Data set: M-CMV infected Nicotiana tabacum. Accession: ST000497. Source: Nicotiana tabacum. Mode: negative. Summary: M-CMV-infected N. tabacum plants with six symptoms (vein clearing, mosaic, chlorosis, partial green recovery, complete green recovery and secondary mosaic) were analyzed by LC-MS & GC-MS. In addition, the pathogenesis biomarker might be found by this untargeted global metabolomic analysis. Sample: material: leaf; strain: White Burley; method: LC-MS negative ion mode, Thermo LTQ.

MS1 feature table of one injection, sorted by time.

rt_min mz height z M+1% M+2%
5.86 916.6 4.6e3 - - -
5.86 407.6 4.1e3 - - -
5.86 461.7 4.0e3 - - -
5.86 741.5 3.9e3 - - -
5.86 666.8 3.6e3 - - -
5.86 168.2 2.9e3 - - -
5.86 823.7 2.7e3 - - -
5.86 879.5 2.2e3 - - -
5.86 326.5 2.0e3 - - -
5.86 934.3 1.8e3 - - -
5.86 466.5 1.5e3 - - -
5.86 951.6 1.3e3 - - -
5.87 725.5 6.8e3 - - -
5.87 776.7 6.5e3 - - -
5.87 407.2 5.3e3 1 35 -
5.87 863.5 5.2e3 1 65 -
5.87 688.6 5.0e3 - - -
5.87 728.6 4.5e3 - - -
5.87 243.2 3.8e3 - - -
5.87 673.4 3.3e3 - - -
5.87 396.5 3.2e3 - - -
5.87 811.6 2.7e3 1 46 -
5.87 931.4 2.7e3 - - -
5.87 936.9 2.5e3 - - -
5.87 462.8 2.3e3 - - -
5.87 771.7 2.2e3 - - -
5.87 935.5 2.1e3 - - -
5.87 390.3 2.1e3 - - -
5.87 691.4 2.0e3 - - -
5.87 920.4 1.7e3 - - -
5.87 780.4 1.6e3 - - -
5.87 80.9 1.5e3 - - -
5.87 493.1 1.2e3 - - -
5.87 825.5 1.1e3 - - -
5.88 791.7 7.3e3 1 41 -
5.88 679.4 5.8e3 1 30 19
5.88 956.6 3.2e3 - - -
5.88 464.4 2.6e3 - - -
5.88 169.1 1.9e3 - - -
5.88 388.4 1.8e3 - - -
5.88 892.7 1.4e3 - - -
5.88 901.7 1.3e3 - - -
5.88 810.7 1.2e3 - - -
5.88 849.6 5.3e3 1 60 -
5.88 881.5 3.2e3 1 72 -
5.88 665.7 3.0e3 - - -
5.88 465.5 2.8e3 - - -
5.88 668.1 2.6e3 - - -
5.88 858.7 2.2e3 - - -
5.88 509.6 1.4e3 - - -
5.88 891.7 1.3e3 - - -
5.88 221.2 1.3e3 - - -
5.88 677.9 1.3e3 - - -
5.88 965.4 9.5e2 - - -
5.89 862.3 6.4e3 - - -
5.89 727.6 6.2e3 - - -
5.89 765.6 5.3e3 - - -
5.89 505.4 4.0e3 - - -
5.89 695.4 3.6e3 - - -
5.89 596.5 3.4e3 1 52 -
5.89 877.6 2.9e3 1 72 -
5.89 972.6 2.2e3 - - -
5.89 656.7 2.1e3 - - -
5.89 249.3 1.9e3 - - -
5.89 588.7 1.4e3 - - -
5.90 860.2 4.1e3 - - -
5.90 270.3 2.0e3 - - -
5.90 633.1 1.3e3 - - -
5.90 895.7 1.2e3 - - -
5.90 139.1 1.1e3 - - -
5.90 382.7 9.0e2 - - -
5.91 372.8 4.1e3 - - -
5.91 392.4 2.7e3 - - -
5.91 827.9 2.1e3 - - -
5.91 961.5 1.3e3 1 90 -
5.91 156.2 9.9e2 - - -
5.91 569.5 5.8e3 - - -
5.91 707.5 2.9e3 - - -
5.91 697.6 2.7e3 - - -
5.91 111.0 2.5e3 - - -
5.91 769.4 2.2e3 - - -
5.91 828.9 2.0e3 1 84 -
5.91 930.4 1.8e3 - - -
5.92 327.4 5.4e3 - - -
5.92 540.5 4.2e3 - - -
5.92 88.1 4.2e3 - - -
5.92 805.6 2.3e3 - - -
5.92 842.6 2.3e3 - - -
5.92 338.5 2.2e3 - - -
5.92 370.8 2.1e3 - - -
5.92 438.7 1.7e3 - - -
5.92 925.4 1.6e3 1 89 -
5.92 767.6 1.5e3 - - -
5.92 973.6 1.5e3 - - -
5.92 984.6 1.1e3 - - -
5.92 489.5 9.1e2 - - -
5.93 429.3 2.9e3 - - -
5.93 895.0 1.7e3 - - -
5.93 979.6 1.4e3 - - -
5.93 978.4 1.2e3 - - -
